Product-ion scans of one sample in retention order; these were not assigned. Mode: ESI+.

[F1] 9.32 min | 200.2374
BEGIN PEAKS
* 123.0907|8
* 128.1457|12
* 153.0724|8
* 200.2400|100
END PEAKS

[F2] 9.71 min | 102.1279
BEGIN PEAKS
* 101.0727|18
* 102.0681|3
* 102.1272|100
END PEAKS

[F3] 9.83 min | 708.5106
BEGIN PEAKS
* 251.0472|10
* 252.0536|3
* 327.0775|23
* 328.0831|4
* 383.0900|3
* 383.1402|15
* 384.1421|3
* 439.2037|21
* 440.2082|10
* 495.2659|43
* 496.2686|11
* 497.2752|3
* 551.3256|10
* 552.3356|5
* 607.3911|31
* 608.3957|9
* 663.4513|100
* 664.4587|44
* 665.4635|13
* 706.4827|6
* 706.8157|4
* 708.5101|9
END PEAKS

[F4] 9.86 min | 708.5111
BEGIN PEAKS
* 147.1146|2
* 251.0456|7
* 307.1088|2
* 327.0771|15
* 328.0806|5
* 383.1381|10
* 384.1454|3
* 439.2046|24
* 440.2035|6
* 495.2661|42
* 496.2710|13
* 497.2718|2
* 551.3295|10
* 552.3268|4
* 607.3916|25
* 608.3925|8
* 663.4529|100
* 664.4576|44
* 665.4589|7
* 706.4764|2
* 708.5110|7
END PEAKS

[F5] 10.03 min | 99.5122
BEGIN PEAKS
* 78.9984|5
* 79.9986|3
* 88.0031|40
* 89.0043|5
* 97.0086|100
* 97.0396|3
* 98.0099|5
END PEAKS

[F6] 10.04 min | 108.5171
BEGIN PEAKS
* 75.9433|4
* 76.9341|3
* 77.0008|4
* 77.9980|9
* 87.0031|79
* 87.0402|4
* 88.0035|25
* 88.9996|14
* 90.0103|7
* 90.9489|4
* 93.9555|3
* 95.0100|4
* 96.0093|100
* 97.0102|37
* 97.9505|5
* 98.0116|12
* 99.8775|5
* 103.9503|3
* 105.0128|17
* 106.0155|47
* 106.9499|3
END PEAKS

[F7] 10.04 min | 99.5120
BEGIN PEAKS
* 78.9971|2
* 87.0031|6
* 88.0031|23
* 89.0026|7
* 92.9460|2
* 96.0088|9
* 97.0093|100
* 98.0066|16
END PEAKS

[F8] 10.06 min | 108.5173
BEGIN PEAKS
* 77.9978|4
* 86.0062|8
* 87.0038|100
* 88.0020|4
* 95.0119|13
* 96.0089|97
* 97.0085|7
* 98.0118|9
* 99.0117|2
* 105.0135|17
* 106.0149|10
END PEAKS

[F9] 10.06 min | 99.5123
BEGIN PEAKS
* 74.9388|6
* 78.0019|6
* 79.9966|2
* 84.9400|3
* 87.0042|41
* 88.0042|28
* 88.0259|2
* 89.0005|2
* 89.9387|3
* 90.9493|12
* 94.9470|2
* 95.9884|3
* 96.0097|42
* 97.0098|100
* 98.0071|35
END PEAKS

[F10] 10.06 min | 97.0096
BEGIN PEAKS
* 77.9348|16
* 83.9979|18
* 86.0073|20
* 87.0030|100
* 87.9895|21
* 88.0022|17
* 90.9482|37
* 95.0143|13
* 97.0109|34
END PEAKS

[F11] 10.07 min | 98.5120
BEGIN PEAKS
* 77.9972|9
* 86.0071|7
* 87.0039|100
* 88.0039|5
* 90.9482|5
* 95.0152|5
* 95.9838|3
* 96.0095|81
* 97.0093|23
END PEAKS

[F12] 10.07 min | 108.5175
BEGIN PEAKS
* 77.9991|3
* 86.0070|9
* 87.0042|78
* 95.0118|12
* 96.0094|100
* 98.0134|4
* 99.0124|3
* 105.0150|14
* 106.0153|3
END PEAKS

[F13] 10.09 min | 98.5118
BEGIN PEAKS
* 77.9989|6
* 86.0081|2
* 87.0039|95
* 88.0043|5
* 90.9471|7
* 95.0100|3
* 96.0092|100
* 97.0088|12
END PEAKS

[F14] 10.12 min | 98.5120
BEGIN PEAKS
* 78.0006|4
* 87.0040|80
* 88.0041|3
* 95.0117|4
* 96.0090|100
* 97.0105|6
END PEAKS

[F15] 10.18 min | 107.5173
BEGIN PEAKS
* 86.0062|98
* 87.0054|100
* 88.9320|26
* 95.0137|96
* 95.9807|15
* 96.0088|39
* 103.9930|13
END PEAKS

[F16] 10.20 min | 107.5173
BEGIN PEAKS
* 78.0003|8
* 84.0157|4
* 86.0067|100
* 86.0770|4
* 87.0030|81
* 88.9348|17
* 89.9494|7
* 95.0122|93
* 96.0106|23
* 96.9455|6
* 98.0178|8
* 104.0173|8
* 105.0131|5
END PEAKS

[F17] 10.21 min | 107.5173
BEGIN PEAKS
* 77.9751|10
* 86.0070|100
* 87.0042|90
* 88.9303|13
* 91.0992|9
* 95.0117|82
* 96.0066|20
* 98.0156|9
* 104.0167|9
* 104.0349|4
* 105.0143|7
END PEAKS

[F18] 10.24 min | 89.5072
BEGIN PEAKS
* 77.9981|3
* 86.0074|6
* 87.0036|100
END PEAKS

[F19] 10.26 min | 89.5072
BEGIN PEAKS
* 77.9998|5
* 86.0058|6
* 87.0038|100
END PEAKS

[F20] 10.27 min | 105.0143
BEGIN PEAKS
* 75.9419|74
* 81.0319|74
* 87.0019|94
* 87.9248|90
* 88.0002|100
* 88.9329|94
* 90.9354|87
* 103.0988|74
END PEAKS

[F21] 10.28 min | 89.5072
BEGIN PEAKS
* 77.9987|2
* 86.0062|5
* 87.0041|100
END PEAKS

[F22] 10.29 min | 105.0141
BEGIN PEAKS
* 79.0530|100
END PEAKS

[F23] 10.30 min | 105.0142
BEGIN PEAKS
* 79.0541|100
* 96.0531|33
END PEAKS

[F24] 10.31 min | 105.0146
BEGIN PEAKS
* 77.0411|55
* 79.0534|64
* 90.0186|100
* 103.0243|38
* 103.0540|81
END PEAKS

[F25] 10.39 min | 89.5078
BEGIN PEAKS
* 86.0058|3
* 87.0045|100
END PEAKS

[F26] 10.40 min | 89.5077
BEGIN PEAKS
* 77.9987|10
* 86.0090|4
* 87.0043|100
* 87.0490|4
* 88.0067|3
END PEAKS

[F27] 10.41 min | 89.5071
BEGIN PEAKS
* 77.0045|3
* 77.9991|6
* 79.0188|2
* 87.0040|100
* 87.0706|2
END PEAKS

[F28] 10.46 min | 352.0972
BEGIN PEAKS
* 99.9504|7
* 125.0792|7
* 168.9968|7
* 175.9716|7
* 184.9986|8
* 209.0046|18
* 225.8375|8
* 226.0426|7
* 227.0088|10
* 238.8852|8
* 243.0040|12
* 281.0750|8
* 283.0923|8
* 285.0941|36
* 299.0729|8
* 311.0677|12
* 313.1040|8
* 319.8779|10
* 327.0864|12
* 327.8622|8
* 329.0773|100
* 329.8593|9
END PEAKS

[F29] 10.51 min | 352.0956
BEGIN PEAKS
* 125.0713|17
* 174.9911|12
* 199.0184|11
* 209.9842|12
* 211.9973|15
* 227.0184|21
* 283.0786|20
* 285.0658|15
* 285.0944|16
* 290.0411|12
* 292.8173|13
* 302.0266|17
* 303.1151|12
* 303.8603|17
* 305.0966|20
* 311.0758|12
* 312.0765|12
* 329.0790|100
* 330.0346|12
* 330.0729|27
* 331.0743|21
* 340.8393|30
END PEAKS

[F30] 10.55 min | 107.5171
BEGIN PEAKS
* 86.0070|100
* 87.0026|31
* 95.0110|36
* 96.0059|20
* 97.0763|10
END PEAKS

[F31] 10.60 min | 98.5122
BEGIN PEAKS
* 86.0052|7
* 87.0048|97
* 87.0384|14
* 96.0095|100
END PEAKS

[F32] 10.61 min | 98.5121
BEGIN PEAKS
* 80.9747|4
* 86.0070|8
* 87.0035|66
* 87.0493|4
* 88.0199|4
* 90.9499|7
* 96.0097|100
* 96.0803|3
* 97.0046|6
END PEAKS

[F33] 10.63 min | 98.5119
BEGIN PEAKS
* 79.0164|7
* 86.0038|10
* 87.0046|71
* 90.9453|5
* 95.0119|12
* 96.0102|100
* 97.0075|6
END PEAKS

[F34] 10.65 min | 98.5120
BEGIN PEAKS
* 87.0038|100
* 87.0267|11
* 89.0653|3
* 94.8750|7
* 96.0086|99
END PEAKS

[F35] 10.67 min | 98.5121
BEGIN PEAKS
* 87.0044|100
* 89.5046|9
* 94.6818|5
* 96.0094|45
* 98.5135|25
END PEAKS

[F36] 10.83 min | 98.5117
BEGIN PEAKS
* 79.0162|7
* 86.0035|9
* 87.0039|100
* 90.9476|13
* 96.0075|39
END PEAKS

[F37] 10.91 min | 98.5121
BEGIN PEAKS
* 77.9975|13
* 87.0042|82
* 95.0075|8
* 96.0084|100
* 96.0492|13
END PEAKS

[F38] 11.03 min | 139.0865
BEGIN PEAKS
* 94.0676|8
* 95.0631|8
* 96.0763|8
* 99.9415|9
* 107.0601|11
* 109.0753|9
* 111.0902|6
* 115.9690|6
* 116.9729|7
* 117.9453|9
* 117.9656|11
* 120.0418|12
* 121.0741|22
* 122.0784|6
* 126.8822|6
* 128.0162|12
* 129.9776|6
* 130.9676|8
* 139.0883|100
END PEAKS

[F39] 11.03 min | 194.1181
BEGIN PEAKS
* 118.9526|6
* 124.1192|8
* 124.9706|9
* 131.9598|6
* 135.0441|29
* 136.0477|7
* 143.9733|5
* 146.9279|7
* 147.9599|7
* 151.1248|8
* 154.0567|8
* 156.9797|10
* 169.9776|14
* 170.9577|5
* 170.9763|7
* 181.1386|7
* 182.9649|10
* 194.1195|100
END PEAKS

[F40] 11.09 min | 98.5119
BEGIN PEAKS
* 87.0030|100
* 95.0070|9
* 96.0090|100
* 98.5119|27
END PEAKS

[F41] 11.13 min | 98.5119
BEGIN PEAKS
* 85.9981|4
* 86.0114|9
* 87.0033|100
* 90.0225|9
* 90.9488|5
* 95.0070|6
* 96.0094|70
END PEAKS

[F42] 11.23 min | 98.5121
BEGIN PEAKS
* 86.0069|10
* 87.0045|100
* 89.9477|6
* 90.9295|9
* 96.0103|67
* 96.1167|7
END PEAKS

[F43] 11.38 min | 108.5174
BEGIN PEAKS
* 78.0011|14
* 86.0035|5
* 87.0043|70
* 95.0117|6
* 95.9615|2
* 96.0087|100
* 96.0837|3
* 99.9467|3
* 105.0144|24
* 106.0118|4
END PEAKS

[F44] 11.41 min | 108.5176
BEGIN PEAKS
* 77.9985|27
* 82.9975|26
* 87.0045|88
* 96.0090|100
* 99.9510|11
* 105.0093|23
END PEAKS

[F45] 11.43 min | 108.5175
BEGIN PEAKS
* 86.0075|21
* 87.0035|100
* 92.0012|12
* 96.0076|93
* 96.0872|7
* 103.9984|9
* 105.0126|7
END PEAKS

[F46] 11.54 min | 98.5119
BEGIN PEAKS
* 77.9970|8
* 87.0034|34
* 87.9975|7
* 89.9387|8
* 95.0120|8
* 96.0083|100
* 97.0079|15
END PEAKS

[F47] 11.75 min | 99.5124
BEGIN PEAKS
* 87.0029|9
* 88.0024|25
* 89.0004|10
* 96.0101|8
* 97.0105|100
END PEAKS

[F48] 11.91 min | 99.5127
BEGIN PEAKS
* 88.0049|63
* 89.0024|16
* 97.0081|100
* 98.0029|23
END PEAKS

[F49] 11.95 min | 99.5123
BEGIN PEAKS
* 88.0030|30
* 97.0087|100
END PEAKS

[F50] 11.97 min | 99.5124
BEGIN PEAKS
* 76.9273|11
* 78.9969|8
* 88.0036|100
* 89.0027|14
* 91.0068|13
* 96.0105|13
* 97.0091|68
* 98.0083|25
END PEAKS

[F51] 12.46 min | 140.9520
BEGIN PEAKS
* 82.0277|12
* 85.9440|8
* 99.9445|17
* 100.9313|11
* 101.9490|11
* 110.0762|17
* 110.9741|10
* 113.9614|19
* 117.9636|15
* 118.9639|10
* 122.0624|8
* 127.9555|8
* 130.9566|6
* 140.9505|100
END PEAKS

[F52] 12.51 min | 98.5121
BEGIN PEAKS
* 77.9992|18
* 86.0090|5
* 87.0047|79
* 95.0118|9
* 96.0090|100
* 96.0848|4
* 97.0118|6
END PEAKS

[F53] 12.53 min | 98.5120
BEGIN PEAKS
* 77.9980|6
* 86.0089|7
* 87.0044|78
* 87.1118|3
* 88.0057|9
* 90.9477|3
* 95.0151|4
* 96.0098|100
* 97.0115|6
END PEAKS

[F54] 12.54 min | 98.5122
BEGIN PEAKS
* 86.0101|5
* 86.9226|5
* 87.0038|100
* 88.0261|5
* 89.9523|3
* 90.9543|3
* 95.0092|3
* 96.0095|90
* 97.0101|9
END PEAKS

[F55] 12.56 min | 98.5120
BEGIN PEAKS
* 78.0004|6
* 86.0117|2
* 87.0045|60
* 88.0233|3
* 90.9493|4
* 95.0271|2
* 96.0090|100
* 97.0082|3
END PEAKS

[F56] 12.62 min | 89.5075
BEGIN PEAKS
* 77.9987|6
* 82.1085|3
* 86.0058|3
* 86.9836|4
* 87.0047|100
* 87.9784|2
* 88.0062|4
END PEAKS

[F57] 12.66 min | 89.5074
BEGIN PEAKS
* 77.9985|5
* 86.0059|3
* 86.9763|3
* 87.0039|100
END PEAKS

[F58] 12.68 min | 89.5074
BEGIN PEAKS
* 77.9961|4
* 82.9978|2
* 86.8703|2
* 86.8986|3
* 87.0040|100
END PEAKS

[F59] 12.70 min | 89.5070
BEGIN PEAKS
* 77.9995|8
* 85.9857|2
* 86.0049|5
* 87.0039|100
END PEAKS

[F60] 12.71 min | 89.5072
BEGIN PEAKS
* 77.9996|3
* 86.0079|4
* 87.0035|100
* 87.0515|2
* 88.0059|2
END PEAKS

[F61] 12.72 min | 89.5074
BEGIN PEAKS
* 77.0013|2
* 78.0014|4
* 86.0052|2
* 87.0046|100
END PEAKS

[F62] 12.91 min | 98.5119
BEGIN PEAKS
* 77.9999|9
* 86.0050|7
* 87.0051|100
* 90.9484|6
* 90.9662|6
* 95.0154|3
* 96.0098|86
END PEAKS

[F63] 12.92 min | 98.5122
BEGIN PEAKS
* 77.9971|9
* 81.9376|8
* 86.0077|15
* 87.0039|95
* 87.1065|4
* 90.9310|6
* 96.0093|100
END PEAKS

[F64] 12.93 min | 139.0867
BEGIN PEAKS
* 108.0721|12
* 112.0900|12
* 121.0782|8
* 125.9664|12
* 126.9724|22
* 129.9815|8
* 130.0652|6
* 139.0880|100
END PEAKS

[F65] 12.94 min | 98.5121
BEGIN PEAKS
* 87.0033|45
* 90.9415|5
* 96.0088|100
* 97.0107|10
END PEAKS

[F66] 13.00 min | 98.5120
BEGIN PEAKS
* 77.9972|9
* 87.0034|100
* 88.0016|8
* 90.9463|11
* 95.0086|12
* 96.0096|60
END PEAKS

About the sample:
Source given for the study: Escherichia coli
Instrument: maXis 4G
Sample: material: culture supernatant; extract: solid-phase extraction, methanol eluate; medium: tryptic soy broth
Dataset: AMG Bloom Attack
